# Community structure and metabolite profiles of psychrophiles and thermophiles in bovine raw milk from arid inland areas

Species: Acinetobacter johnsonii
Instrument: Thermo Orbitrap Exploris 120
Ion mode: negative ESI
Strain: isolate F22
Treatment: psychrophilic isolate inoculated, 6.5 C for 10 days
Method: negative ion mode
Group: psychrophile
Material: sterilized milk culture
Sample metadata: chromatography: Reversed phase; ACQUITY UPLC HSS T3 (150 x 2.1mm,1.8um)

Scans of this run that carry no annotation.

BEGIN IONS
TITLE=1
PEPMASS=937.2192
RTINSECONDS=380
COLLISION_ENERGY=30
100.9339 100
101.9346 5
144.9237 23
241.2171 8
267.2338 4
551.1075 6
651.1441 6
671.1505 8
691.1519 10
END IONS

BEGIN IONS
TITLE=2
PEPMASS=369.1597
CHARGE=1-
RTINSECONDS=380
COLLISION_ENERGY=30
118.9933 17
153.1438 11
168.9900 51
189.1967 14
323.1554 23
323.3320 100
325.3084 12
END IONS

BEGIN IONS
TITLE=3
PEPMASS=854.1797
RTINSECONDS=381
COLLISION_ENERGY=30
183.9462 13
196.8955 13
212.9685 12
283.2641 39
303.2346 100
388.8327 16
498.4567 13
END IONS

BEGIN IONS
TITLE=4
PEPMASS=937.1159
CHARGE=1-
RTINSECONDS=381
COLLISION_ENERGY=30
99.9263 5
100.9341 100
101.9344 4
116.9292 5
127.0898 3
144.9237 28
235.8807 4
241.2179 6
267.2338 5
343.8897 4
457.9852 3
551.1064 5
571.1149 4
591.1206 5
651.1295 4
671.1483 10
676.1156 4
691.1476 7
761.7292 4
END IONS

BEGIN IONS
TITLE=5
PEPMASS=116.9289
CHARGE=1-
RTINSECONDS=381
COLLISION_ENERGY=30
99.9261 2
116.9289 100
END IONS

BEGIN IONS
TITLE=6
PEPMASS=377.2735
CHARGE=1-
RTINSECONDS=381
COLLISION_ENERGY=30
61.0250 78
65.9649 77
111.8811 92
128.1466 92
149.8403 79
216.9627 79
301.7406 100
END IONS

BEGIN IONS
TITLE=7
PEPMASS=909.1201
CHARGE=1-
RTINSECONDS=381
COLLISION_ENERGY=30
99.9264 9
100.9340 3
116.9289 100
117.9295 4
383.1371 2
466.8672 4
867.4683 3
END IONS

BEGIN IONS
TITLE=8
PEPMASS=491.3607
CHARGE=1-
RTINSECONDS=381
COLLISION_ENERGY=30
433.2646 100
434.2665 14
491.3636 2
END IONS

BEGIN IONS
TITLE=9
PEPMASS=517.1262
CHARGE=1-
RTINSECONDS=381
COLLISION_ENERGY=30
145.8564 51
208.9767 50
347.0148 100
349.0131 60
383.1228 55
384.1252 69
385.1238 55
END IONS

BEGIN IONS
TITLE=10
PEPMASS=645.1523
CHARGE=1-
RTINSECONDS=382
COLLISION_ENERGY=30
116.9294 15
255.2313 27
339.0640 42
359.0694 36
379.0774 58
399.0800 87
409.2029 21
419.0875 91
439.0967 59
459.1057 35
479.1110 65
512.1705 57
513.1678 55
609.3710 21
627.5230 100
END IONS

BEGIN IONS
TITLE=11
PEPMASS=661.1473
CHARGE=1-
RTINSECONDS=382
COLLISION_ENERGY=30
125.8426 8
149.0496 10
152.9966 8
164.0728 23
207.1148 11
241.2184 27
255.2348 31
259.1449 8
262.1320 10
288.1112 17
303.1373 32
357.1696 53
358.1714 13
372.1939 100
373.1968 15
399.1832 15
429.3066 7
511.1711 55
END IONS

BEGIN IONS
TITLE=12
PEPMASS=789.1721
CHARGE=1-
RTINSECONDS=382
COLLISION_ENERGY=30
103.0405 33
116.9292 39
152.9968 42
279.2338 29
281.2499 41
283.2647 100
357.0342 25
359.0285 21
377.0448 17
379.0373 20
399.0450 39
419.0514 31
419.2599 21
431.1956 18
463.0773 27
483.0843 24
503.0925 59
523.0991 32
543.1017 29
563.1100 51
583.1174 80
603.1246 29
END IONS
